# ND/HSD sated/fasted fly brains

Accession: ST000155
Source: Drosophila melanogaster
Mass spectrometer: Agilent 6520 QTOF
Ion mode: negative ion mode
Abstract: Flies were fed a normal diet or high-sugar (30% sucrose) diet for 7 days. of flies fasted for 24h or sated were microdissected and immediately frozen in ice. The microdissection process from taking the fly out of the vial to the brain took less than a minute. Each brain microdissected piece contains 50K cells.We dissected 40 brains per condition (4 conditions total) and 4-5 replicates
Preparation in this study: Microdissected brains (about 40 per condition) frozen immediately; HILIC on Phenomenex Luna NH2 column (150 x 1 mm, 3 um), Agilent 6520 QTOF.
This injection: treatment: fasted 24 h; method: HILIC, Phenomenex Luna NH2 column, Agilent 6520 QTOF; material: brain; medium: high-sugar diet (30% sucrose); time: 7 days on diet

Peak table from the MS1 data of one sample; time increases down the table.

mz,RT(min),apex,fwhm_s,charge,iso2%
291.088,28.82,8.0e2,8,-,-
314.903,28.84,1.3e3,18,-,-
442.867,28.86,1.0e3,19,-,-
120.038,28.86,9.9e2,5,-,-
553.819,28.86,9.1e2,29,-,-
1015.983,28.87,1.2e3,45,-,-
152.930,28.89,6.7e2,8,-,-
193.054,28.91,1.0e3,55,-,-
681.788,28.91,7.7e2,25,-,-
596.809,28.92,9.0e2,10,-,-
354.853,28.92,6.4e2,5,-,-
358.879,28.94,7.9e2,16,-,-
734.771,28.94,7.6e2,36,-,-
1015.987,28.96,1.0e3,5,-,-
291.093,28.96,8.0e2,4,-,-
168.963,28.99,9.3e2,12,-,-
314.903,28.99,9.2e2,9,-,-
958.974,28.99,8.4e2,19,-,-
371.868,28.99,8.0e2,17,-,-
287.911,28.99,7.6e2,7,-,-
596.817,29.01,7.9e2,37,-,-
259.920,29.04,1.3e3,56,-,-
354.854,29.04,9.3e2,93,-,-
254.904,29.04,6.6e2,11,-,-
129.091,29.04,6.5e2,41,-,-
285.047,29.06,1.2e3,41,-,-
711.477,29.09,9.1e2,107,-,-
442.869,29.09,8.5e2,29,-,-
249.020,29.09,7.2e2,13,-,-
417.072,29.09,6.5e2,8,-,-
287.908,29.11,7.2e2,6,-,-
196.904,29.14,7.3e2,17,-,-
655.792,29.16,8.5e2,73,-,-
413.876,29.19,1.3e3,15,-,-
227.203,29.22,6.8e2,28,-,-
235.181,29.24,1.2e3,60,-,-
287.912,29.24,8.0e2,26,-,-
313.907,29.24,7.5e2,41,-,-
193.057,29.24,7.2e2,6,-,-
968.996,29.24,7.1e2,40,-,-
374.852,29.26,7.4e2,18,-,-
697.960,29.27,7.1e2,20,-,-
270.880,29.31,1.6e3,9,-,-
637.787,29.31,6.4e2,31,-,-
314.901,29.32,9.5e2,13,-,-
340.896,29.32,6.8e2,6,-,-
413.826,29.34,1.1e3,15,-,-
212.914,29.34,7.2e2,28,-,-
233.046,29.34,6.8e2,7,-,-
554.818,29.34,6.8e2,32,-,-
293.891,29.36,1.5e3,113,-,-
399.865,29.36,1.0e3,28,-,-
259.919,29.37,1.2e3,8,-,-
150.938,29.37,9.1e2,27,-,-
173.077,29.37,8.6e2,225,-,-
176.929,29.37,6.9e2,8,-,-
356.996,29.39,1.0e3,42,-,-
194.902,29.39,7.2e2,7,-,-
612.790,29.39,6.4e2,7,-,-
434.971,29.44,8.4e2,81,-,-
312.983,29.44,6.9e2,11,-,-
293.178,29.44,6.5e2,8,-,-
285.046,29.46,1.2e3,19,-,-
379.906,29.46,7.8e2,15,-,-
214.913,29.47,1.5e3,35,-,-
285.098,29.47,1.2e3,16,-,-
710.974,29.49,1.4e3,72,1,-
560.805,29.49,8.7e2,38,-,-
276.929,29.49,7.3e2,28,-,-
734.769,29.49,6.7e2,49,-,-
257.925,29.51,1.7e3,124,-,-
157.123,29.52,2.0e3,184,-,-
370.866,29.52,1.8e3,8,-,-
150.934,29.52,8.5e2,14,-,-
535.808,29.56,1.9e3,129,-,-
501.838,29.56,1.1e3,79,-,-
356.994,29.56,1.1e3,41,1,-
413.866,29.57,1.2e3,27,-,-
152.930,29.57,8.0e2,7,-,-
364.890,29.59,8.7e2,36,-,-
177.039,29.59,7.6e2,40,-,-
1016.993,29.59,6.4e2,24,-,-
272.883,29.59,6.3e2,8,-,-
177.043,29.61,9.2e2,23,-,-
442.871,29.61,9.1e2,40,-,-
490.804,29.61,7.2e2,17,-,-
499.838,29.62,1.0e3,15,-,-
253.019,29.62,1.0e3,40,-,-
314.903,29.62,9.3e2,4,-,-
150.936,29.64,7.5e2,38,-,-
1042.039,29.64,6.8e2,55,-,-
553.822,29.64,6.7e2,14,-,-
810.966,29.66,1.1e3,51,-,-
417.072,29.66,8.1e2,25,-,-
413.875,29.69,9.8e2,12,-,-
212.916,29.69,7.2e2,5,-,-
233.043,29.71,7.4e2,13,-,-
399.863,29.72,9.0e2,18,-,-
478.839,29.72,7.4e2,60,-,-
637.789,29.76,6.6e2,28,-,-
260.919,29.77,1.0e3,87,-,-
199.170,29.77,7.1e2,65,-,-
259.922,29.79,1.3e3,29,-,-
983.997,29.81,1.5e3,69,-,-
186.973,29.81,1.5e3,103,-,-
374.853,29.81,8.4e2,14,-,-
1031.980,29.81,6.5e2,42,-,-
196.904,29.82,8.1e2,30,-,-
176.930,29.82,7.4e2,54,-,-
612.784,29.82,7.4e2,18,-,-
293.176,29.82,6.4e2,11,-,-
254.905,29.84,8.7e2,52,-,-
596.810,29.84,7.0e2,50,-,-
579.816,29.86,1.5e3,119,-,-
596.817,29.86,7.6e2,11,-,-
234.922,29.87,1.9e3,139,-,-
194.939,29.87,1.6e3,67,-,-
257.922,29.87,1.3e3,8,-,-
274.883,29.89,1.3e3,10,-,-
430.834,29.89,1.2e3,82,-,-
235.182,29.89,1.0e3,73,-,-
364.890,29.89,7.8e2,35,-,-
313.907,29.89,6.8e2,31,-,-
270.881,29.91,1.7e3,35,-,-
380.904,29.91,1.5e3,57,-,-
193.054,29.92,1.0e3,68,-,-
499.836,29.92,8.3e2,11,-,-
247.047,29.92,7.4e2,17,-,-
129.090,29.94,6.4e2,12,-,-
285.049,29.96,1.3e3,23,-,-
171.140,29.96,9.8e2,9,-,-
413.823,29.97,9.9e2,18,-,-
212.912,29.97,7.3e2,17,-,-
314.897,29.97,6.8e2,7,-,-
168.962,29.99,6.7e2,51,-,-
380.907,30.01,1.0e3,8,-,-
285.047,30.01,9.0e2,7,-,-
413.876,30.02,8.4e2,8,-,-
958.970,30.09,8.6e2,60,-,-
807.993,30.09,7.0e2,40,-,-
490.801,30.09,6.8e2,34,-,-
293.178,30.09,6.5e2,13,-,-
339.896,30.12,7.8e2,59,-,-
442.867,30.14,8.9e2,21,-,-
415.875,30.17,1.2e3,113,-,-
499.842,30.17,9.6e2,78,-,-
379.904,30.17,8.2e2,26,-,-
247.049,30.17,7.3e2,32,-,-
958.978,30.17,7.1e2,11,-,-
797.455,30.17,6.4e2,22,-,-
553.820,30.19,7.0e2,29,-,-
640.777,30.21,7.1e2,24,-,-
314.903,30.22,8.3e2,16,-,-
477.843,30.22,7.8e2,12,-,-
233.047,30.22,6.7e2,33,-,-
311.907,30.24,8.9e2,32,-,-
311.904,30.26,9.7e2,11,-,-
1042.046,30.31,7.7e2,10,-,-
209.067,30.31,7.0e2,42,-,-
270.882,30.32,1.5e3,13,-,-
287.911,30.32,7.2e2,32,-,-
356.993,30.34,1.1e3,7,-,-
1034.990,30.34,9.8e2,235,-,-
502.835,30.34,8.1e2,3,-,-
358.879,30.36,1.1e3,29,-,-
379.909,30.37,6.5e2,26,-,-
253.019,30.39,9.0e2,45,-,-
682.789,30.39,7.5e2,22,-,-
177.041,30.41,1.0e3,36,-,-
697.465,30.42,9.0e2,68,-,-
442.870,30.42,7.2e2,20,-,-
415.872,30.44,8.6e2,10,-,-
199.171,30.44,6.8e2,11,-,-
176.932,30.46,6.7e2,11,-,-
434.971,30.47,7.1e2,34,-,-
137.936,30.49,9.0e2,29,-,-
198.954,30.49,6.8e2,40,-,-
372.864,30.49,6.4e2,39,-,-
186.975,30.52,9.6e2,14,-,-
233.043,30.52,8.1e2,23,-,-
195.034,30.56,7.5e2,10,-,-
711.482,30.56,6.7e2,17,-,-
356.998,30.57,9.7e2,17,-,-
399.863,30.57,9.0e2,65,-,-
477.844,30.57,7.4e2,8,-,-
196.906,30.57,6.7e2,29,-,-
138.937,30.64,8.8e2,20,-,-
656.797,30.66,1.0e3,13,-,-
285.097,30.69,1.5e3,11,-,-
682.797,30.69,6.8e2,8,-,-
490.799,30.72,6.5e2,53,-,-
517.851,30.74,1.8e3,94,-,-
413.823,30.77,7.5e2,18,-,-
294.893,30.79,8.4e2,10,-,-
455.834,30.81,1.0e3,29,-,-
176.931,30.81,6.8e2,10,-,-
502.836,30.81,6.4e2,41,-,-
259.922,30.82,1.2e3,36,-,-
150.936,30.82,1.1e3,76,-,-
260.916,30.82,8.2e2,14,-,-
314.902,30.84,1.1e3,35,-,-
969.003,30.84,7.2e2,23,-,-
283.264,30.86,1.4e3,127,-,-
311.905,30.86,9.8e2,19,-,-
339.897,30.86,6.4e2,14,-,-
358.880,30.87,1.2e3,14,-,-
364.889,30.87,9.6e2,37,-,-
560.804,30.87,8.6e2,60,-,-
379.906,30.89,7.6e2,11,-,-
276.930,30.89,7.3e2,7,-,-
682.790,30.89,6.5e2,17,-,-
417.071,30.91,9.3e2,16,-,-
287.911,30.91,7.7e2,30,-,-
807.990,30.91,6.9e2,24,-,-
134.972,30.91,6.3e2,44,-,-
380.904,30.92,1.2e3,8,1,-
233.047,30.92,8.2e2,26,-,-
247.051,30.92,7.0e2,20,-,-
318.891,30.94,1.2e3,10,-,-
174.058,30.96,8.2e2,40,-,-
176.928,30.96,7.1e2,18,-,-
596.816,30.96,6.6e2,6,-,-
235.181,30.97,9.6e2,67,-,-
196.906,30.97,7.4e2,11,-,-
318.888,31.01,1.5e3,94,-,-
285.099,31.01,1.5e3,126,-,-
399.861,31.01,8.2e2,5,-,-
257.925,31.02,1.5e3,100,-,-
533.811,31.02,8.5e2,26,-,-
499.840,31.02,8.2e2,14,-,-
416.871,31.02,7.6e2,16,-,-
605.997,31.02,6.3e2,12,-,-
374.851,31.04,7.5e2,24,-,-
177.040,31.06,1.1e3,60,-,-
293.893,31.06,1.1e3,8,-,-
710.973,31.07,1.2e3,86,-,-
199.170,31.07,1.1e3,14,-,-
656.796,31.07,9.0e2,7,-,-
168.963,31.07,6.5e2,58,-,-
194.938,31.09,1.9e3,93,-,-
958.971,31.09,9.9e2,90,-,-
553.817,31.09,6.5e2,24,-,-
233.925,31.12,1.8e3,23,-,-
434.970,31.12,7.3e2,114,-,-
233.045,31.14,8.9e2,21,-,-
577.822,31.16,1.1e3,14,-,-
413.824,31.16,7.7e2,21,-,-
417.076,31.16,7.0e2,26,-,-
288.910,31.17,1.9e3,53,-,-
293.890,31.17,1.4e3,10,-,-
212.913,31.17,6.4e2,9,-,-
656.790,31.19,1.0e3,69,-,-
354.854,31.19,8.2e2,42,-,-
442.867,31.21,6.7e2,22,-,-
501.838,31.22,7.0e2,89,-,-
379.906,31.22,6.8e2,14,-,-
253.021,31.24,8.8e2,32,-,-
374.856,31.24,6.5e2,25,-,-
691.976,31.26,1.1e3,87,-,-
247.050,31.26,7.7e2,8,-,-
682.787,31.26,6.4e2,54,-,-
192.903,31.27,1.5e3,124,-,-
533.817,31.27,9.7e2,6,-,-
254.904,31.27,7.4e2,13,-,-
380.907,31.29,1.4e3,42,-,-
214.915,31.29,8.7e2,5,-,-
810.965,31.29,6.9e2,35,-,-
259.921,31.31,1.2e3,45,-,-
356.850,31.31,7.1e2,13,-,-
138.937,31.31,6.7e2,38,-,-
358.878,31.34,1.0e3,38,-,-
141.017,31.34,7.9e2,13,-,-
416.866,31.34,7.6e2,21,-,-
1042.040,31.34,7.3e2,42,-,-
499.838,31.34,7.2e2,6,-,-
275.107,31.34,7.1e2,16,-,-
171.138,31.36,1.3e3,71,-,-
380.909,31.36,1.1e3,10,-,-
477.838,31.36,9.9e2,47,-,-
294.887,31.36,9.2e2,6,-,-
339.898,31.36,9.2e2,44,-,-
138.940,31.37,8.0e2,7,-,-
186.974,31.39,1.2e3,34,-,-
969.001,31.39,9.4e2,111,-,-
115.077,31.41,1.0e3,72,-,-
399.865,31.41,7.9e2,31,-,-
233.924,31.42,1.8e3,94,-,-
314.903,31.42,9.9e2,23,-,-
256.239,31.42,7.8e2,7,-,-
129.091,31.42,7.2e2,81,-,-
276.929,31.42,6.6e2,28,-,-
580.812,31.44,8.8e2,57,-,-
214.912,31.44,8.4e2,10,-,-
499.846,31.44,7.9e2,12,-,-
209.064,31.44,7.9e2,8,-,-
233.046,31.46,1.2e3,20,-,-
606.002,31.46,7.2e2,17,-,-
706.990,31.46,7.0e2,8,-,-
120.038,31.49,9.8e2,39,-,-
520.846,31.49,8.7e2,71,-,-
247.047,31.52,1.1e3,25,-,-
435.079,31.56,1.1e3,14,-,-
212.912,31.56,6.9e2,22,-,-
209.067,31.57,7.1e2,14,-,-
196.907,31.57,6.8e2,13,-,-
499.840,31.59,7.9e2,65,-,-
314.898,31.59,7.8e2,10,-,-
1031.980,31.59,7.7e2,61,-,-
293.891,31.61,1.1e3,67,-,-
249.018,31.61,1.0e3,17,-,-
205.158,31.61,8.7e2,8,-,-
176.930,31.61,8.4e2,24,-,-
356.993,31.62,1.0e3,30,-,-
259.918,31.64,9.4e2,9,-,-
455.834,31.64,9.3e2,79,-,-
439.875,31.66,9.5e2,92,-,-
810.461,31.66,7.1e2,9,-,-
270.881,31.67,1.8e3,124,-,-
311.909,31.67,9.3e2,14,-,-
711.478,31.69,7.1e2,93,-,-
272.881,31.69,7.0e2,7,-,-
519.851,31.71,1.2e3,7,-,-
415.875,31.71,9.6e2,33,-,-
577.818,31.72,1.1e3,84,-,-
330.912,31.72,9.8e2,8,-,-
458.826,31.74,9.8e2,10,-,-
354.854,31.74,7.6e2,31,-,-
274.880,31.79,1.4e3,66,-,-
177.043,31.79,9.6e2,29,-,-
234.922,31.81,1.6e3,10,-,-
519.844,31.84,1.1e3,7,-,-
477.838,31.86,9.2e2,66,-,-
413.874,31.86,8.5e2,11,-,-
288.907,31.87,1.6e3,15,-,-
234.924,31.87,1.4e3,11,-,-
314.904,31.87,8.7e2,26,-,-
294.890,31.87,8.7e2,20,-,-
150.936,31.87,8.2e2,18,-,-
208.070,31.89,2.0e3,197,-,-
214.914,31.91,8.3e2,19,-,-
121.032,31.91,8.2e2,9,-,-
233.045,31.91,7.3e2,9,-,-
177.040,31.94,9.9e2,64,-,-
209.067,31.94,7.3e2,9,-,-
330.913,31.94,7.0e2,6,-,-
399.866,31.94,6.6e2,18,-,-
374.851,31.96,7.4e2,19,-,-
254.908,31.96,6.7e2,14,-,-
285.047,31.97,1.5e3,118,-,-
552.822,31.97,6.5e2,11,-,-
691.975,32.04,1.7e3,15,-,-
958.975,32.04,1.2e3,38,-,-
259.923,32.04,8.7e2,10,-,-
1042.044,32.04,8.6e2,53,-,-
330.916,32.04,7.6e2,11,-,-
794.011,32.04,6.5e2,22,-,-
605.998,32.04,6.4e2,15,-,-
253.021,32.06,9.9e2,39,-,-
724.487,32.06,9.5e2,15,-,-
430.831,32.06,8.3e2,17,-,-
212.913,32.06,7.3e2,32,-,-
165.019,32.07,8.7e2,9,-,-
257.927,32.07,8.7e2,11,-,-
311.908,32.09,7.0e2,10,-,-
594.776,32.14,6.5e2,46,-,-
235.181,32.16,9.2e2,31,-,-
254.905,32.16,6.4e2,29,-,-
195.034,32.17,6.5e2,45,-,-
196.904,32.19,7.3e2,22,-,-
214.914,32.21,8.2e2,30,-,-
196.902,32.21,6.8e2,13,-,-
209.069,32.21,6.8e2,11,-,-
318.889,32.22,1.3e3,25,-,-
294.891,32.22,8.8e2,52,-,-
311.906,32.24,6.9e2,17,-,-
354.854,32.26,7.2e2,19,-,-
380.906,32.27,9.9e2,22,-,-
141.018,32.27,7.1e2,12,-,-
260.919,32.29,8.0e2,17,-,-
710.967,32.31,9.6e2,9,-,-
150.935,32.31,8.2e2,19,-,-
638.778,32.31,7.3e2,17,-,-
260.922,32.31,6.9e2,23,-,-
417.075,32.32,1.0e3,19,-,-
379.909,32.32,6.4e2,27,-,-
314.900,32.34,7.9e2,13,-,-
426.079,32.36,7.6e2,29,-,-
194.938,32.37,1.4e3,44,-,-
115.074,32.39,9.5e2,8,-,-
330.917,32.39,7.5e2,20,-,-
212.914,32.42,7.6e2,8,-,-
285.098,32.44,1.6e3,82,-,-
294.887,32.44,9.7e2,17,-,-
233.042,32.44,8.5e2,11,-,-
209.070,32.46,7.3e2,14,-,-
441.872,32.46,6.7e2,49,-,-
434.098,32.46,6.5e2,32,-,-
174.057,32.46,6.3e2,15,-,-
638.784,32.47,8.0e2,20,-,-
580.814,32.47,6.7e2,62,-,-
